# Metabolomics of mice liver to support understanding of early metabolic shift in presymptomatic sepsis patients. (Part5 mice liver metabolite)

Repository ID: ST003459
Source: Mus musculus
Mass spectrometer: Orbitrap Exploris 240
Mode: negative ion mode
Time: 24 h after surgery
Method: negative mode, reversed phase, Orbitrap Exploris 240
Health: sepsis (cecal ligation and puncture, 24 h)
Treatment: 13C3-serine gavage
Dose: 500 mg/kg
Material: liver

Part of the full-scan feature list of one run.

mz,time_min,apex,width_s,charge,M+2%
221.842,4.46,1.2e5,5,-,-
180.973,4.46,1.1e5,6,-,-
353.974,4.46,1.1e5,3,-,-
267.146,4.46,1.1e5,3,-,-
123.902,4.46,9.2e4,4,-,-
163.847,4.46,8.2e4,3,-,-
219.863,4.46,7.4e4,3,-,-
231.871,4.46,7.1e4,4,-,-
189.858,4.46,7.0e4,4,-,-
343.946,4.46,6.8e4,3,-,-
197.890,4.46,6.6e4,4,-,-
170.833,4.46,6.6e4,5,-,-
199.899,4.46,6.6e4,4,-,-
209.834,4.46,6.5e4,3,-,-
153.900,4.46,6.2e4,4,-,-
182.897,4.46,6.1e4,7,-,-
223.902,4.46,6.0e4,4,-,-
238.875,4.46,5.9e4,4,-,-
187.873,4.46,5.9e4,3,-,-
240.855,4.46,5.7e4,4,-,-
257.819,4.46,5.7e4,3,-,-
211.918,4.46,5.5e4,4,-,-
133.907,4.46,5.5e4,4,-,-
197.808,4.46,5.1e4,3,-,-
134.865,4.47,2.9e5,11,-,-
164.836,4.47,1.1e5,14,-,-
237.934,4.48,1.1e5,3,-,-
258.182,4.48,8.2e4,3,-,-
227.905,4.48,8.0e4,4,-,-
103.040,4.49,2.4e5,3,-,-
332.146,4.49,1.7e5,3,-,-
359.157,4.49,8.6e4,3,-,-
211.109,4.49,7.4e4,22,-,-
232.931,4.50,2.4e5,3,-,-
260.125,4.50,2.2e5,3,-,-
664.057,4.50,2.1e5,3,-,-
633.127,4.50,2.0e5,3,1,28
111.009,4.50,2.0e5,3,-,-
188.941,4.50,2.0e5,3,1,-
343.995,4.50,1.5e5,5,1,-
229.937,4.50,1.2e5,3,-,-
143.952,4.50,1.1e5,3,-,-
157.931,4.50,1.1e5,3,-,-
185.947,4.50,1.0e5,4,-,-
175.942,4.50,9.4e4,4,-,-
665.564,4.50,9.4e4,3,-,-
764.989,4.50,8.0e4,3,1,76
649.093,4.50,7.9e4,3,-,-
133.014,4.50,7.6e4,3,-,-
711.071,4.50,7.4e4,3,1,-
161.045,4.50,7.0e4,4,-,-
186.934,4.50,6.9e4,3,-,-
664.563,4.50,6.7e4,3,-,-
299.919,4.50,6.6e4,5,-,-
694.027,4.50,5.8e4,3,-,-
141.936,4.50,5.7e4,3,-,-
687.047,4.50,5.2e4,3,-,-
304.140,4.51,9.6e4,3,-,-
375.182,4.53,1.7e5,3,-,-
247.963,4.53,1.2e5,5,-,-
521.285,4.54,3.8e5,3,1,-
387.225,4.54,8.7e4,3,-,-
296.956,4.55,3.6e5,3,1,10
108.020,4.55,2.9e5,3,1,-
313.959,4.55,2.6e5,3,-,-
152.024,4.55,1.7e5,3,-,-
154.036,4.55,1.6e5,3,-,-
221.947,4.55,1.5e5,5,-,-
337.960,4.55,1.3e5,3,-,-
250.951,4.55,9.5e4,3,-,-
341.954,4.55,8.5e4,3,-,-
155.040,4.55,7.3e4,3,-,-
177.957,4.55,7.2e4,5,-,-
344.031,4.55,7.0e4,4,-,-
364.981,4.55,6.4e4,3,-,-
414.284,4.55,5.7e4,3,-,-
396.881,4.55,5.6e4,3,-,-
334.003,4.55,5.1e4,3,-,-
315.204,4.56,1.7e5,3,-,-
239.903,4.56,1.6e5,4,-,-
137.899,4.56,1.6e5,4,-,-
286.928,4.56,1.1e5,3,-,-
276.899,4.56,8.7e4,3,-,-
303.930,4.56,7.8e4,3,-,-
278.896,4.56,7.0e4,3,-,-
179.936,4.56,6.9e4,6,-,-
215.868,4.57,2.3e5,4,-,-
125.873,4.57,2.0e5,3,-,-
248.925,4.57,1.7e5,5,-,-
308.125,4.58,3.8e5,3,-,-
295.094,4.58,1.5e5,3,-,-
102.949,4.59,3.2e5,8,-,-
281.114,4.59,3.2e5,3,-,-
407.052,4.59,3.1e5,3,1,-
403.904,4.59,2.9e5,3,1,108
383.990,4.59,2.2e5,3,1,45
111.020,4.59,1.9e5,2,-,-
162.982,4.59,1.8e5,10,-,-
371.921,4.59,1.6e5,3,-,-
407.898,4.59,1.4e5,3,-,-
